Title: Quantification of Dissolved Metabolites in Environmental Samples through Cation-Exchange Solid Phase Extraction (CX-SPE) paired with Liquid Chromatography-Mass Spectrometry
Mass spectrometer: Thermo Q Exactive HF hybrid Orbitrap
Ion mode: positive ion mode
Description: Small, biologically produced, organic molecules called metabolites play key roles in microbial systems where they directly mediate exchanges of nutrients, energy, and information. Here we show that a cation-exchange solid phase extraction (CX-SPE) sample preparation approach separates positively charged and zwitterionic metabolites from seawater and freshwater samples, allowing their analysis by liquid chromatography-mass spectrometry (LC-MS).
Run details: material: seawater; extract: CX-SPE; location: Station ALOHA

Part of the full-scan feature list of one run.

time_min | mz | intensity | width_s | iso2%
6.03 | 141.642 | 3.3e4 | 21 | -
6.03 | 88.051 | 2.2e4 | 14 | -
6.05 | 80.050 | 1.0e5 | 5 | -
6.05 | 201.131 | 7.9e4 | 22 | -
6.05 | 352.162 | 4.3e4 | 23 | -
6.05 | 352.047 | 3.8e4 | 9 | -
6.05 | 475.297 | 3.6e4 | 49 | -
6.05 | 340.123 | 3.3e4 | 8 | -
6.06 | 96.045 | 1.1e5 | 18 | -
6.06 | 119.069 | 5.4e4 | 16 | -
6.06 | 164.062 | 4.8e4 | 22 | -
6.06 | 331.202 | 4.6e4 | 57 | -
6.06 | 86.097 | 3.1e4 | 40 | -
6.06 | 299.160 | 3.0e4 | 17 | -
6.06 | 536.166 | 2.2e4 | 14 | -
6.08 | 163.056 | 1.1e5 | 23 | -
6.08 | 78.035 | 7.9e4 | 17 | -
6.08 | 95.070 | 4.5e4 | 11 | -
6.08 | 336.326 | 4.4e4 | 94 | -
6.08 | 95.086 | 3.7e4 | 5 | -
6.08 | 308.197 | 3.0e4 | 56 | -
6.08 | 344.228 | 2.8e4 | 9 | -
6.08 | 209.013 | 2.6e4 | 35 | -
6.09 | 119.061 | 1.2e5 | 27 | -
6.09 | 343.296 | 6.5e4 | 140 | -
6.09 | 394.189 | 4.0e4 | 83 | -
6.09 | 297.160 | 3.6e4 | 16 | -
6.09 | 680.480 | 3.4e4 | 27 | -
6.09 | 398.125 | 3.3e4 | 25 | -
6.09 | 97.051 | 3.1e4 | 10 | -
6.09 | 122.060 | 2.9e4 | 88 | -
6.11 | 290.269 | 7.4e4 | 277 | -
6.11 | 492.324 | 6.2e4 | 252 | -
6.11 | 286.249 | 4.6e4 | 62 | -
6.11 | 150.113 | 3.1e4 | 73 | -
6.11 | 67.030 | 2.6e4 | 18 | -
6.13 | 405.200 | 1.1e5 | 85 | -
6.13 | 503.124 | 7.0e4 | 46 | -
6.13 | 432.238 | 5.8e4 | 152 | -
6.13 | 345.181 | 4.0e4 | 86 | -
6.13 | 298.176 | 3.5e4 | 94 | -
6.13 | 100.087 | 2.8e4 | 44 | -
6.13 | 410.183 | 2.4e4 | 30 | -
6.14 | 94.066 | 1.5e5 | 34 | -
6.14 | 313.176 | 1.3e5 | 269 | -
6.14 | 412.390 | 9.2e4 | 5 | -
6.14 | 721.507 | 7.1e4 | 244 | -
6.14 | 141.197 | 5.5e4 | 25 | -
6.14 | 131.082 | 5.4e4 | 34 | -
6.14 | 79.042 | 4.6e4 | 17 | -
6.14 | 313.996 | 4.2e4 | 52 | -
6.14 | 354.336 | 4.1e4 | 10 | -
6.14 | 166.050 | 3.7e4 | 12 | -
6.14 | 140.917 | 3.6e4 | 7 | -
6.14 | 421.233 | 3.2e4 | 28 | -
6.14 | 123.081 | 3.0e4 | 11 | -
6.14 | 171.084 | 3.0e4 | 8 | -
6.14 | 467.147 | 2.8e4 | 46 | -
6.14 | 109.102 | 2.4e4 | 47 | -
6.14 | 82.945 | 2.1e4 | 5 | -
6.16 | 140.986 | 7.0e4 | 48 | -
6.16 | 80.948 | 4.4e4 | 53 | -
6.16 | 118.068 | 2.7e4 | 9 | -
6.16 | 324.077 | 2.5e4 | 20 | -
6.17 | 124.076 | 4.4e4 | 92 | -
6.17 | 474.145 | 3.9e4 | 12 | -
6.17 | 137.107 | 3.1e4 | 60 | -
6.17 | 207.124 | 2.3e4 | 5 | -
6.19 | 210.113 | 6.6e4 | 45 | -
6.19 | 139.988 | 3.7e4 | 129 | -
6.19 | 313.143 | 3.1e4 | 51 | -
6.19 | 371.229 | 3.0e4 | 6 | -
6.19 | 145.986 | 2.7e4 | 16 | -
6.19 | 247.166 | 2.6e4 | 47 | -
6.19 | 275.104 | 2.6e4 | 11 | -
6.20 | 261.160 | 2.6e4 | 6 | -
6.20 | 439.211 | 1.8e4 | 8 | -
6.22 | 302.305 | 4.5e4 | 49 | -
6.22 | 370.186 | 2.9e4 | 9 | -
6.22 | 401.207 | 2.4e4 | 8 | -
6.22 | 397.398 | 2.3e4 | 5 | -
6.23 | 358.163 | 3.9e4 | 89 | -
6.23 | 294.033 | 3.3e4 | 19 | -
6.23 | 101.108 | 2.7e4 | 15 | -
6.23 | 403.234 | 2.6e4 | 57 | -
6.23 | 136.076 | 2.3e4 | 38 | -
6.23 | 512.504 | 2.1e4 | 21 | -
6.23 | 477.226 | 2.0e4 | 6 | -
6.23 | 235.108 | 1.9e4 | 7 | -
6.23 | 328.202 | 1.8e4 | 6 | -
6.25 | 222.113 | 5.1e4 | 24 | -
6.25 | 198.185 | 2.0e4 | 18 | -
6.25 | 134.071 | 1.8e4 | 6 | -
6.27 | 153.074 | 3.7e4 | 93 | -
6.28 | 212.898 | 2.6e4 | 13 | -
6.28 | 211.108 | 2.6e4 | 17 | -
6.28 | 210.058 | 2.3e4 | 11 | -
6.30 | 105.045 | 1.1e5 | 13 | -
6.30 | 114.067 | 4.8e4 | 24 | -
6.31 | 175.017 | 4.7e4 | 12 | -
6.31 | 657.255 | 2.7e4 | 25 | -
6.31 | 78.956 | 2.4e4 | 15 | -
6.31 | 242.284 | 2.2e4 | 11 | -
6.31 | 148.097 | 1.9e4 | 7 | -
6.31 | 161.096 | 1.7e4 | 9 | -
6.33 | 232.062 | 3.0e4 | 43 | -
6.33 | 505.120 | 2.8e4 | 27 | -
6.33 | 329.171 | 2.0e4 | 10 | -
6.34 | 261.121 | 2.4e4 | 7 | -
6.34 | 540.535 | 2.0e4 | 19 | -
6.34 | 151.033 | 1.9e4 | 10 | -
6.36 | 82.053 | 2.0e4 | 15 | -
6.36 | 316.175 | 2.0e4 | 10 | -
6.36 | 95.050 | 1.9e4 | 10 | -
6.38 | 127.050 | 2.3e4 | 19 | -
6.38 | 319.055 | 1.8e4 | 9 | -
6.38 | 227.184 | 1.8e4 | 10 | -
6.39 | 195.027 | 9.9e4 | 28 | -
6.39 | 126.055 | 5.5e4 | 23 | -
6.39 | 222.076 | 2.2e4 | 10 | -
6.39 | 208.170 | 2.1e4 | 13 | -
6.39 | 158.097 | 1.9e4 | 15 | -
6.39 | 551.210 | 1.8e4 | 8 | -
6.39 | 147.055 | 1.6e4 | 6 | -
6.41 | 108.045 | 3.8e4 | 18 | -
6.41 | 315.218 | 1.9e4 | 7 | -
6.42 | 154.086 | 2.4e4 | 22 | -
6.42 | 152.118 | 1.9e4 | 7 | -
6.42 | 192.123 | 1.8e4 | 10 | -
6.44 | 213.094 | 1.5e5 | 67 | -
6.44 | 84.045 | 2.0e4 | 14 | -
6.46 | 153.102 | 2.8e4 | 42 | -
6.46 | 149.071 | 2.4e4 | 17 | -
6.46 | 207.124 | 2.3e4 | 16 | -
6.46 | 132.056 | 1.9e4 | 17 | -
6.46 | 178.086 | 1.9e4 | 8 | -
6.46 | 397.398 | 1.8e4 | 8 | -
6.46 | 185.129 | 1.8e4 | 8 | -
6.47 | 550.709 | 3.8e4 | 23 | -
6.47 | 174.113 | 2.0e4 | 4 | -
6.47 | 88.022 | 1.8e4 | 9 | -
6.49 | 243.134 | 2.4e4 | 21 | -
6.50 | 354.336 | 2.3e4 | 6 | -
6.50 | 173.071 | 2.2e4 | 24 | -
6.50 | 67.030 | 2.0e4 | 9 | -
6.54 | 656.253 | 1.0e5 | 36 | -
6.54 | 185.165 | 6.7e4 | 38 | -
6.54 | 506.206 | 4.2e4 | 75 | -
6.54 | 579.688 | 3.4e4 | 9 | -
6.54 | 168.066 | 3.3e4 | 46 | -
6.54 | 224.092 | 3.3e4 | 35 | -
6.54 | 178.058 | 2.5e4 | 85 | -
6.54 | 227.322 | 2.2e4 | 15 | -
6.54 | 101.035 | 2.0e4 | 11 | -
6.54 | 258.243 | 1.9e4 | 9 | -
6.54 | 172.097 | 1.8e4 | 23 | -
6.54 | 78.956 | 1.7e4 | 5 | -
6.55 | 139.050 | 1.1e5 | 22 | -
6.55 | 339.621 | 9.5e4 | 46 | -
6.55 | 112.062 | 5.6e4 | 14 | -
6.55 | 120.056 | 4.3e4 | 13 | -
6.55 | 180.102 | 3.3e4 | 98 | -
6.55 | 229.199 | 3.2e4 | 55 | -
6.55 | 120.081 | 3.2e4 | 36 | -
6.55 | 126.078 | 3.1e4 | 27 | -
6.55 | 110.080 | 3.1e4 | 115 | -
6.55 | 178.108 | 2.9e4 | 49 | -
6.55 | 93.034 | 2.7e4 | 60 | -
6.55 | 261.160 | 2.6e4 | 16 | -
6.55 | 220.133 | 2.5e4 | 49 | -
6.55 | 371.229 | 2.4e4 | 23 | -
6.55 | 97.051 | 2.2e4 | 6 | -
6.55 | 225.123 | 2.0e4 | 39 | -
6.55 | 366.211 | 2.0e4 | 5 | -
6.55 | 151.033 | 1.9e4 | 5 | -
6.55 | 101.108 | 1.9e4 | 11 | -
6.55 | 85.040 | 1.9e4 | 16 | -
6.55 | 261.122 | 1.8e4 | 6 | -
6.57 | 80.050 | 1.2e5 | 370 | -
6.57 | 210.074 | 5.7e4 | 13 | -
6.57 | 96.056 | 5.7e4 | 23 | -
6.57 | 461.139 | 4.1e4 | 20 | -
6.57 | 297.160 | 2.9e4 | 37 | -
6.57 | 106.066 | 2.9e4 | 19 | -
6.57 | 73.065 | 2.7e4 | 35 | -
6.57 | 264.160 | 2.3e4 | 29 | -
6.57 | 251.223 | 2.2e4 | 22 | -
6.57 | 105.070 | 1.9e4 | 14 | -
6.57 | 121.076 | 1.8e4 | 21 | -
6.58 | 98.091 | 4.6e4 | 13 | -
6.58 | 96.078 | 2.8e4 | 48 | -
6.58 | 101.079 | 2.1e4 | 12 | -
6.60 | 163.017 | 2.5e4 | 10 | -
6.62 | 302.138 | 1.9e4 | 10 | -
6.63 | 163.075 | 3.1e4 | 79 | -
6.63 | 164.107 | 2.3e4 | 28 | -
6.63 | 121.040 | 2.3e4 | 10 | -
6.63 | 179.118 | 2.3e4 | 19 | -
6.63 | 180.109 | 2.2e4 | 16 | -
6.63 | 167.082 | 2.1e4 | 24 | -
6.65 | 95.050 | 1.9e4 | 10 | -
6.65 | 82.053 | 1.8e4 | 9 | -
6.66 | 113.060 | 2.0e4 | 5 | -
6.68 | 126.077 | 3.5e4 | 17 | -
6.68 | 137.071 | 3.3e4 | 50 | -
6.68 | 188.128 | 3.1e4 | 38 | -
6.68 | 556.661 | 2.9e4 | 8 | -
6.68 | 91.042 | 2.3e4 | 4 | -
6.68 | 152.107 | 1.9e4 | 9 | -
6.68 | 90.055 | 1.8e4 | 14 | -
6.69 | 225.207 | 1.7e5 | 119 | -
6.69 | 199.108 | 1.1e5 | 123 | -
6.69 | 194.129 | 2.7e4 | 10 | -
6.69 | 208.170 | 2.2e4 | 9 | -
6.71 | 668.157 | 8.6e4 | 22 | -
6.71 | 380.174 | 7.2e4 | 238 | -
6.71 | 458.072 | 3.3e4 | 16 | -
6.71 | 366.211 | 2.6e4 | 10 | -
6.71 | 484.055 | 2.6e4 | 5 | -
6.71 | 210.058 | 2.2e4 | 19 | -
6.71 | 251.223 | 2.0e4 | 8 | -
6.72 | 208.118 | 5.4e4 | 22 | -
6.72 | 170.081 | 4.2e4 | 13 | -
6.72 | 142.098 | 3.8e4 | 47 | -
6.72 | 139.098 | 3.1e4 | 35 | -
6.72 | 98.061 | 2.6e4 | 70 | -
6.72 | 175.098 | 2.5e4 | 36 | -
6.72 | 244.118 | 2.5e4 | 22 | -
6.72 | 184.097 | 2.2e4 | 9 | -
6.72 | 174.112 | 2.1e4 | 10 | -
6.72 | 180.113 | 2.0e4 | 34 | -
6.72 | 176.092 | 2.0e4 | 11 | -
6.72 | 163.123 | 1.9e4 | 9 | -
6.72 | 149.117 | 1.7e4 | 15 | -
6.72 | 406.223 | 1.7e4 | 8 | -
6.74 | 95.086 | 3.9e4 | 110 | -
6.74 | 134.071 | 2.7e4 | 35 | -
6.74 | 253.110 | 2.5e4 | 21 | -
6.74 | 167.118 | 2.3e4 | 26 | -
6.74 | 108.081 | 2.2e4 | 34 | -
6.74 | 179.064 | 2.2e4 | 29 | -
6.74 | 164.118 | 2.1e4 | 7 | -
6.75 | 505.222 | 5.7e4 | 60 | -
6.75 | 121.029 | 2.9e4 | 59 | -
6.75 | 132.066 | 2.8e4 | 27 | -
6.75 | 371.092 | 2.7e4 | 61 | -
6.75 | 288.144 | 2.6e4 | 63 | -
6.75 | 252.123 | 2.3e4 | 26 | -
6.75 | 237.124 | 2.3e4 | 22 | -
6.75 | 185.129 | 2.1e4 | 13 | -
6.75 | 475.297 | 2.0e4 | 11 | -
6.77 | 336.147 | 6.8e4 | 70 | -
6.77 | 425.178 | 6.4e4 | 90 | -
6.77 | 319.127 | 4.9e4 | 12 | -
6.77 | 280.121 | 3.9e4 | 57 | -
6.77 | 245.113 | 3.7e4 | 46 | -
6.77 | 170.118 | 2.8e4 | 70 | -
6.77 | 658.078 | 2.4e4 | 10 | -
6.77 | 277.155 | 2.0e4 | 26 | -
6.79 | 96.081 | 4.3e4 | 63 | -
6.79 | 329.280 | 3.9e4 | 121 | -
6.79 | 97.065 | 2.9e4 | 70 | -
6.79 | 222.149 | 2.5e4 | 31 | -
6.79 | 316.176 | 2.2e4 | 8 | -
6.79 | 61.068 | 1.9e4 | 16 | -
6.79 | 164.093 | 1.9e4 | 8 | -
6.80 | 154.050 | 6.2e4 | 23 | -
6.80 | 261.955 | 3.2e4 | 12 | -
6.80 | 227.319 | 2.6e4 | 27 | -
6.80 | 173.071 | 2.5e4 | 7 | -
6.80 | 84.045 | 2.4e4 | 32 | -
6.82 | 202.017 | 1.4e5 | 8 | -
6.82 | 105.045 | 1.0e5 | 7 | -
6.82 | 446.990 | 7.1e4 | 10 | -
6.82 | 368.050 | 3.6e4 | 8 | -
6.82 | 435.087 | 3.0e4 | 8 | -
6.82 | 453.190 | 2.8e4 | 20 | -
6.82 | 171.076 | 2.1e4 | 16 | -
6.82 | 224.128 | 2.0e4 | 13 | -
6.82 | 258.156 | 1.7e4 | 7 | -
6.83 | 457.069 | 1.7e5 | 18 | -
6.83 | 281.150 | 3.9e4 | 94 | -
6.83 | 425.009 | 3.2e4 | 7 | -
6.83 | 646.174 | 2.8e4 | 15 | -
6.83 | 421.234 | 2.7e4 | 18 | -
6.83 | 315.218 | 2.4e4 | 22 | -
6.83 | 82.053 | 2.2e4 | 8 | -
6.83 | 243.044 | 2.0e4 | 5 | -
6.85 | 468.972 | 4.9e4 | 12 | -
6.85 | 438.179 | 4.9e4 | 49 | -
6.85 | 680.060 | 4.2e4 | 13 | -
6.85 | 290.072 | 3.8e4 | 12 | -
6.85 | 216.095 | 3.6e4 | 69 | -
6.85 | 98.091 | 3.1e4 | 30 | -
6.85 | 124.040 | 2.6e4 | 62 | -
6.85 | 264.123 | 2.6e4 | 9 | -
6.85 | 314.179 | 2.4e4 | 17 | -
6.85 | 146.081 | 2.3e4 | 7 | -
6.85 | 208.170 | 2.1e4 | 32 | -
6.87 | 422.184 | 1.2e5 | 81 | -
6.87 | 370.074 | 7.5e4 | 21 | -
6.87 | 391.190 | 3.6e4 | 90 | -
6.87 | 226.211 | 2.6e4 | 67 | -
6.87 | 243.134 | 2.5e4 | 36 | -
6.87 | 140.071 | 2.4e4 | 59 | -
6.87 | 216.124 | 2.4e4 | 44 | -
6.87 | 674.108 | 2.2e4 | 14 | -
6.87 | 211.108 | 2.1e4 | 42 | -
6.87 | 212.324 | 2.0e4 | 8 | -
6.88 | 142.086 | 6.6e4 | 90 | -
6.88 | 195.113 | 2.8e4 | 76 | -
6.88 | 140.107 | 2.5e4 | 82 | -
6.88 | 91.042 | 2.1e4 | 10 | -
6.88 | 185.038 | 2.0e4 | 8 | -
6.88 | 182.118 | 1.8e4 | 8 | -
6.88 | 195.099 | 1.7e4 | 7 | -
6.90 | 148.112 | 2.8e4 | 63 | -
6.90 | 202.108 | 2.5e4 | 52 | -
6.90 | 149.014 | 2.2e4 | 41 | -
6.90 | 370.186 | 2.0e4 | 7 | -
6.91 | 412.390 | 1.3e5 | 4 | -
6.91 | 354.337 | 7.2e4 | 3 | -
6.91 | 143.154 | 3.3e4 | 73 | -
6.91 | 562.612 | 2.5e4 | 7 | -
6.91 | 182.104 | 2.2e4 | 12 | -
6.93 | 181.097 | 3.9e4 | 133 | -
6.93 | 669.158 | 1.9e4 | 7 | -
6.94 | 73.065 | 3.4e4 | 65 | -
6.94 | 101.108 | 1.8e4 | 13 | -
6.94 | 180.113 | 1.7e4 | 12 | -
6.96 | 556.661 | 3.8e4 | 6 | -
6.96 | 108.081 | 2.4e4 | 8 | -
6.96 | 90.055 | 2.4e4 | 8 | -
6.96 | 410.374 | 1.7e4 | 7 | -
6.97 | 246.145 | 2.5e4 | 31 | -
6.97 | 261.160 | 2.5e4 | 27 | -
6.97 | 227.175 | 1.9e4 | 7 | -
6.97 | 430.020 | 1.9e4 | 7 | -
6.99 | 102.067 | 4.8e4 | 21 | -
6.99 | 154.098 | 4.0e4 | 12 | -
6.99 | 168.113 | 3.9e4 | 78 | -
6.99 | 246.134 | 3.4e4 | 40 | -
6.99 | 139.098 | 3.0e4 | 19 | -
6.99 | 137.082 | 3.0e4 | 10 | -
6.99 | 100.087 | 2.5e4 | 22 | -
6.99 | 127.050 | 2.5e4 | 24 | -
6.99 | 407.050 | 2.3e4 | 26 | -
6.99 | 379.172 | 2.3e4 | 4 | -
6.99 | 158.097 | 2.3e4 | 15 | -
6.99 | 224.100 | 2.2e4 | 13 | -
6.99 | 179.118 | 2.1e4 | 7 | -
6.99 | 182.129 | 2.0e4 | 9 | -
6.99 | 184.108 | 1.8e4 | 11 | -
7.00 | 398.125 | 2.2e4 | 11 | -
7.00 | 109.102 | 2.0e4 | 5 | -
7.02 | 150.092 | 1.7e4 | 12 | -
7.04 | 105.045 | 1.1e5 | 11 | -
7.04 | 183.077 | 2.8e4 | 19 | -
7.04 | 68.050 | 2.6e4 | 25 | -
7.04 | 157.083 | 2.5e4 | 12 | -
7.04 | 247.166 | 2.2e4 | 9 | -
7.04 | 217.107 | 2.2e4 | 37 | -
7.04 | 149.014 | 2.0e4 | 8 | -
7.04 | 366.211 | 1.9e4 | 8 | -
7.04 | 215.088 | 1.8e4 | 7 | -
7.05 | 139.073 | 4.3e4 | 13 | -
7.05 | 181.034 | 3.3e4 | 23 | -
7.05 | 95.050 | 2.5e4 | 24 | -
7.05 | 232.137 | 1.9e4 | 9 | -
7.05 | 536.165 | 1.9e4 | 50 | -
7.07 | 145.105 | 3.8e4 | 20 | -
7.07 | 180.109 | 2.3e4 | 13 | -
7.07 | 294.952 | 1.9e4 | 7 | -
7.07 | 233.915 | 1.9e4 | 20 | -
7.10 | 264.123 | 3.3e4 | 17 | -
7.10 | 418.291 | 3.1e4 | 9 | -
7.10 | 113.060 | 2.7e4 | 11 | -
7.10 | 153.066 | 2.6e4 | 67 | -
7.10 | 142.123 | 2.5e4 | 76 | -
7.10 | 245.150 | 2.5e4 | 31 | -
7.10 | 250.107 | 2.4e4 | 22 | -
7.10 | 88.022 | 1.9e4 | 9 | -
7.11 | 118.123 | 1.3e5 | 28 | -
7.11 | 239.095 | 5.6e4 | 20 | -
7.11 | 78.956 | 2.5e4 | 35 | -
7.11 | 225.123 | 2.2e4 | 15 | -
7.11 | 297.160 | 1.8e4 | 6 | -
7.11 | 132.066 | 1.7e4 | 9 | -
7.13 | 117.103 | 3.3e4 | 81 | -
7.13 | 198.112 | 3.2e4 | 34 | -
7.13 | 395.216 | 3.0e4 | 16 | -
7.13 | 115.050 | 2.6e4 | 7 | -
7.13 | 464.993 | 2.3e4 | 14 | -
7.13 | 235.108 | 2.1e4 | 17 | -
7.13 | 371.229 | 1.7e4 | 8 | -
7.14 | 153.077 | 2.5e4 | 79 | -
7.14 | 136.076 | 2.1e4 | 17 | -
7.14 | 289.176 | 2.0e4 | 8 | -
7.14 | 212.164 | 1.8e4 | 7 | -
7.14 | 312.144 | 1.7e4 | 9 | -
